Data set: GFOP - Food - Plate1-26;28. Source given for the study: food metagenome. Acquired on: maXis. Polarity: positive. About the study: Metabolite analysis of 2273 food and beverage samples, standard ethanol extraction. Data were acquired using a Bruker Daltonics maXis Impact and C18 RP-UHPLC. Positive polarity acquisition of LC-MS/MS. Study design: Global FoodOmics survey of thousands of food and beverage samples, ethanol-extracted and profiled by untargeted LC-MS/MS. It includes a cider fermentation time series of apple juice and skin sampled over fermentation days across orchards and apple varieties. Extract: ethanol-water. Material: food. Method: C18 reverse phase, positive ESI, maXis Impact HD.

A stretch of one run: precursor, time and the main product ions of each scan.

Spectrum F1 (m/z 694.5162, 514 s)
MZ:
95.0876; 133.0858; 149.1333; 184.0782; 289.2548; 307.2668; 308.2697; 309.2726; 351.2941; 677.4871
Abund:
287; 832; 201; 670; 201; 10000; 2712; 498; 293; 374

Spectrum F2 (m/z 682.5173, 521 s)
MZ:
89.0621; 133.0875; 184.0753; 185.0764; 295.2662; 296.2686; 297.2785; 309.2796; 339.2929; 665.4865; 679.4280
Abund:
276; 659; 1772; 440; 10000; 2180; 213; 283; 269; 204; 329

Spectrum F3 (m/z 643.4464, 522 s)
MZ:
89.0608; 133.0883; 177.1125; 295.2656; 296.2694; 297.2718; 309.2820; 310.2876; 643.4454
Abund:
88; 126; 66; 269; 330; 137; 1016; 197; 10000

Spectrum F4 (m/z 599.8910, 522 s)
MZ:
87.0461; 89.0633; 99.0470; 109.1040; 133.0872; 166.0924; 177.1143; 295.2675; 296.2675; 309.2817; 310.2871
Abund:
216; 296; 236; 236; 719; 226; 340; 234; 343; 10000; 1882

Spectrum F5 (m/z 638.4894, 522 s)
MZ:
89.0626; 133.0872; 177.1183; 295.2668; 296.2687; 297.2725; 309.2792; 310.2831; 580.3535; 602.3670; 638.4839
Abund:
545; 600; 210; 10000; 1943; 253; 1105; 257; 204; 439; 221

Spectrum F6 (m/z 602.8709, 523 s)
MZ:
307.2664; 309.2828; 310.2844; 599.4186; 600.4221; 601.3699; 602.8698
Abund:
652; 2445; 695; 10000; 6577; 215; 2764

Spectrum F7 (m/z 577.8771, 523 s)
MZ:
109.1036; 111.0460; 133.0877; 135.1195; 149.1329; 295.2667; 296.2715; 309.2821; 310.2858; 311.2878; 349.1845; 375.2055; 391.1995; 393.2171
Abund:
391; 289; 865; 490; 275; 5049; 887; 10000; 2424; 291; 332; 273; 332; 318

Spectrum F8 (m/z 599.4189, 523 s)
MZ:
89.0618; 133.0889; 144.0788; 175.0983; 177.1095; 221.1382; 265.2503; 295.2648; 296.2692; 297.2728; 309.2828; 310.2832; 393.2173; 599.4181
Abund:
127; 244; 96; 76; 79; 77; 94; 151; 168; 171; 2957; 495; 172; 10000

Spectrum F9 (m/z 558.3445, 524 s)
MZ:
133.0876; 265.2572; 309.2819; 310.2856; 555.3918; 556.3941; 558.3425
Abund:
252; 191; 3970; 897; 9224; 3984; 10000

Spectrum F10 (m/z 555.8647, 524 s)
MZ:
89.0620; 121.1033; 133.0895; 135.1159; 261.1366; 265.2559; 287.1533; 309.2822; 310.2830; 311.2849; 349.1898; 391.1932; 435.2274; 479.2487
Abund:
266; 373; 586; 249; 223; 426; 225; 10000; 2171; 292; 278; 309; 364; 337

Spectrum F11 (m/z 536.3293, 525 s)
MZ:
89.0607; 95.0845; 99.0455; 121.1033; 195.0911; 265.2578; 295.2659; 309.2821; 310.2851; 311.2874; 365.1075; 533.3193; 533.8253; 536.3285
Abund:
293; 168; 191; 338; 235; 174; 986; 4219; 972; 199; 316; 174; 173; 10000

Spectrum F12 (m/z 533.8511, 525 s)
MZ:
89.0615; 109.1025; 121.1066; 135.1165; 195.0878; 265.2513; 295.2673; 296.2698; 309.2819; 310.2855; 311.2910; 331.1722; 365.1123; 477.2363
Abund:
450; 365; 299; 507; 315; 334; 1064; 535; 10000; 2068; 337; 346; 346; 359

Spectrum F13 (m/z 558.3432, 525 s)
MZ:
83.0873; 89.0620; 121.1021; 123.1167; 133.0879; 144.0814; 177.1142; 265.2523; 307.2636; 309.2820; 310.2848; 555.3915; 556.3971; 558.3423
Abund:
282; 459; 500; 290; 1175; 318; 670; 308; 657; 10000; 2283; 5469; 2534; 4700

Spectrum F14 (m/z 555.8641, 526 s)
MZ:
89.0614; 133.0870; 135.1192; 144.0806; 166.0943; 177.1132; 265.2567; 309.2829; 310.2846; 311.2923; 393.2075; 525.3049
Abund:
372; 861; 286; 404; 241; 404; 292; 10000; 2064; 273; 337; 222

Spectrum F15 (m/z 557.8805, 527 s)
MZ:
89.0615; 133.0868; 177.1158; 265.2530; 309.2821; 310.2853; 311.2928; 393.2098; 437.2385; 555.3892
Abund:
411; 751; 483; 288; 10000; 2460; 213; 269; 233; 378

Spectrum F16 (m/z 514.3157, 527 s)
MZ:
89.0594; 133.0872; 177.1186; 309.2822; 310.2837; 311.2893; 455.3400; 456.3389; 457.3450; 511.3689; 511.8068; 512.3583; 514.3160
Abund:
531; 484; 583; 10000; 2522; 394; 4143; 1304; 465; 972; 441; 374; 5928

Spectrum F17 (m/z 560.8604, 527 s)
MZ:
89.0599; 109.1037; 133.0853; 144.0795; 149.1314; 177.1155; 307.2653; 309.2812; 310.2849; 311.2871; 393.2062; 557.8508; 558.3497; 560.8602
Abund:
232; 212; 291; 293; 259; 309; 380; 5206; 1615; 276; 235; 235; 417; 10000

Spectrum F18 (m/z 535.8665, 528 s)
MZ:
89.0612; 121.1031; 133.0870; 135.1184; 144.0773; 177.1153; 195.0890; 247.2466; 265.2540; 309.2820; 310.2841; 311.2881; 353.3075; 393.2123
Abund:
529; 316; 857; 406; 383; 361; 292; 234; 415; 10000; 2428; 449; 251; 359

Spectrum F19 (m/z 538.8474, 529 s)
MZ:
95.0862; 121.1010; 133.0903; 177.1145; 195.0900; 265.2580; 309.2815; 310.2855; 311.2881; 349.1879; 365.1117; 393.2057; 525.2913; 538.8467
Abund:
336; 303; 371; 275; 505; 284; 8372; 1815; 284; 284; 305; 349; 384; 10000

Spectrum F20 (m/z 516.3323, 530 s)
MZ:
81.0715; 121.1019; 133.0885; 149.1335; 247.2446; 265.2570; 309.2819; 310.2846; 311.2897; 349.1862; 437.2338; 513.3168; 514.3312; 516.3313
Abund:
152; 150; 291; 168; 167; 179; 5278; 1117; 224; 205; 181; 155; 157; 10000

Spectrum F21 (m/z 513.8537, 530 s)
MZ:
89.0612; 133.0884; 135.1139; 177.1158; 247.2459; 265.2551; 309.2812; 310.2850; 311.2887; 365.1149
Abund:
588; 692; 353; 425; 593; 891; 10000; 2827; 412; 376

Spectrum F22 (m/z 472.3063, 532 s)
MZ:
89.0621; 135.1195; 196.0882; 218.1051; 309.2822; 310.2852; 469.2962; 469.8036; 470.2969; 470.8003; 472.3053
Abund:
736; 408; 757; 572; 3076; 1530; 2324; 873; 715; 424; 10000

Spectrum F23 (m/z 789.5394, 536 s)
MZ:
133.0871; 309.2818; 310.2851; 311.2883; 789.5399
Abund:
72; 589; 620; 146; 10000

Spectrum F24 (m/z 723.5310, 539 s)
MZ:
133.0874; 177.1137; 184.0758; 309.2820; 310.2857; 679.5015; 720.4644
Abund:
596; 240; 1002; 10000; 2080; 228; 348

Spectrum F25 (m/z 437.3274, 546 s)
MZ:
437.3286
Abund:
10000

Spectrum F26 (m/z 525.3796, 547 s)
MZ:
523.3655; 525.3813
Abund:
2484; 10000

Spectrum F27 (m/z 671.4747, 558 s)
MZ:
184.0762; 323.2930; 325.3084; 575.5093; 576.5120; 671.4748
Abund:
685; 214; 224; 463; 217; 10000

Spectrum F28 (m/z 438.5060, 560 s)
MZ:
438.4362; 438.5068
Abund:
290; 10000

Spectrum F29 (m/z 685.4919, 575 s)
MZ:
89.0630; 133.0869; 163.0626; 177.1115; 184.0743; 337.2727; 337.3056; 338.3128; 339.3145; 549.4885; 683.4528; 685.4900
Abund:
133; 160; 114; 132; 472; 130; 181; 292; 173; 260; 161; 10000

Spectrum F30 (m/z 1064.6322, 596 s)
MZ:
152.0721; 220.0380; 250.0478; 430.1107; 448.1256; 466.1345; 599.5063; 600.5095; 601.5122; 603.5370; 604.5424; 818.5381; 819.5388; 1064.6344
Abund:
516; 2140; 564; 436; 411; 1194; 10000; 3813; 996; 1849; 950; 1722; 1025; 795

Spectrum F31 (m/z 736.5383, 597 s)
MZ:
89.0618; 133.0855; 164.0076; 184.0748; 185.0786; 186.0782; 575.5039; 591.5443; 592.5410; 593.5474; 601.5221; 619.4724; 733.4862; 736.5363
Abund:
935; 1323; 508; 3423; 627; 445; 545; 516; 1708; 422; 3345; 482; 619; 10000

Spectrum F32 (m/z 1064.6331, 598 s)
MZ:
152.0718; 220.0392; 430.1133; 448.1279; 466.1359; 599.5063; 600.5093; 601.5131; 603.5387; 604.5446; 818.5349; 819.5431; 822.5658; 1064.6367
Abund:
668; 2615; 476; 532; 820; 10000; 3503; 849; 3997; 1102; 1421; 718; 867; 590

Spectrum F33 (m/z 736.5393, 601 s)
MZ:
89.0605; 133.0875; 184.0747; 191.1299; 306.2816; 575.5027; 591.5421; 592.5397; 597.4889; 601.5229; 732.9656; 733.4772; 733.9723; 736.5359
Abund:
510; 901; 3132; 482; 384; 454; 545; 2242; 401; 2063; 411; 649; 406; 10000

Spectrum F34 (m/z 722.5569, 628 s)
MZ:
89.0631; 109.1025; 120.9674; 133.0851; 147.1067; 184.0748; 365.1053; 599.5098; 600.5067; 621.4867; 622.4935; 719.4911; 720.4949; 722.5577
Abund:
122; 118; 201; 285; 149; 1608; 163; 287; 149; 269; 133; 222; 201; 10000

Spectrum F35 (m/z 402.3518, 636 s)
MZ:
115.9661; 121.0660; 136.0518; 137.0611; 138.0675; 149.0613; 149.0967; 150.0710; 151.0744; 163.0619; 163.0760; 177.0922; 191.1063; 402.3516
Abund:
871; 681; 3242; 10000; 4883; 1109; 557; 956; 1223; 500; 771; 8335; 552; 6816

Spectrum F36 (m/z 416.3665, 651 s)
MZ:
122.0742; 123.0819; 135.0827; 150.0689; 151.0762; 152.0818; 177.0916; 191.1076; 192.1121; 416.3682
Abund:
444; 293; 210; 2136; 10000; 1508; 467; 1971; 249; 3140

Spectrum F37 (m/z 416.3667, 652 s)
MZ:
122.0746; 123.0800; 150.0690; 151.0763; 152.0819; 164.0841; 177.0929; 191.1078; 192.1098; 205.1235; 416.3665
Abund:
251; 275; 1902; 10000; 1320; 361; 442; 1487; 279; 237; 2031

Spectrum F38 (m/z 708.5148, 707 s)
MZ:
184.0760; 439.2061; 495.2693; 496.2738; 497.2742; 551.3306; 552.3358; 553.3368; 607.3939; 608.3967; 609.4000; 663.4567; 664.4608; 665.4675
Abund:
461; 992; 5601; 1660; 333; 7861; 3398; 582; 10000; 4160; 836; 8809; 4114; 720

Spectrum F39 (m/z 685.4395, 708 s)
MZ:
685.4395
Abund:
10000

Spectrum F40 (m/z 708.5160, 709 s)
MZ:
439.2045; 440.2062; 495.2687; 496.2719; 497.2781; 551.3322; 552.3350; 553.3381; 607.3942; 608.3970; 609.4020; 663.4574; 664.4602; 665.4647
Abund:
935; 271; 6753; 2072; 280; 8984; 3657; 692; 10000; 4485; 718; 9131; 4397; 903

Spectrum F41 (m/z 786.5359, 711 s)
MZ:
123.0897; 124.0877; 125.0820; 495.2664; 551.3305; 607.3952; 608.3998; 663.4604; 664.4623; 782.5391; 782.7917; 783.0444; 783.3012; 784.5037
Abund:
979; 10000; 1815; 868; 1146; 885; 434; 965; 545; 955; 1572; 1212; 545; 510

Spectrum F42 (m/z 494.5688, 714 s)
MZ:
493.2520; 494.5674
Abund:
414; 10000

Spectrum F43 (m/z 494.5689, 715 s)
MZ:
492.5522; 494.5673
Abund:
789; 10000

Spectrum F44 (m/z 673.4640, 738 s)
MZ:
383.3185; 384.3186; 405.3027; 411.3467; 433.3342; 439.3776; 461.3598; 605.4766; 606.4799; 607.4903
Abund:
1666; 491; 692; 323; 342; 651; 476; 10000; 3740; 937

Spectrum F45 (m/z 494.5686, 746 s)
MZ:
494.5677
Abund:
10000

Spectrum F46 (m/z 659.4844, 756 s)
MZ:
547.4641; 591.4947; 592.5008; 593.5013; 657.4549; 657.5088
Abund:
493; 10000; 5566; 631; 2052; 928

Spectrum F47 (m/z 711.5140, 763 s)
MZ:
643.5283; 644.4702; 644.5329; 645.5391
Abund:
10000; 695; 5381; 1324

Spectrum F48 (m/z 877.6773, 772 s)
MZ:
309.2792; 643.5292; 874.5988; 876.0890; 877.6766
Abund:
249; 214; 207; 443; 10000

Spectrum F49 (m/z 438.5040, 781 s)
MZ:
438.4025; 438.5038
Abund:
502; 10000

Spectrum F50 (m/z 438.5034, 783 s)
MZ:
186.2233; 438.5048
Abund:
296; 10000
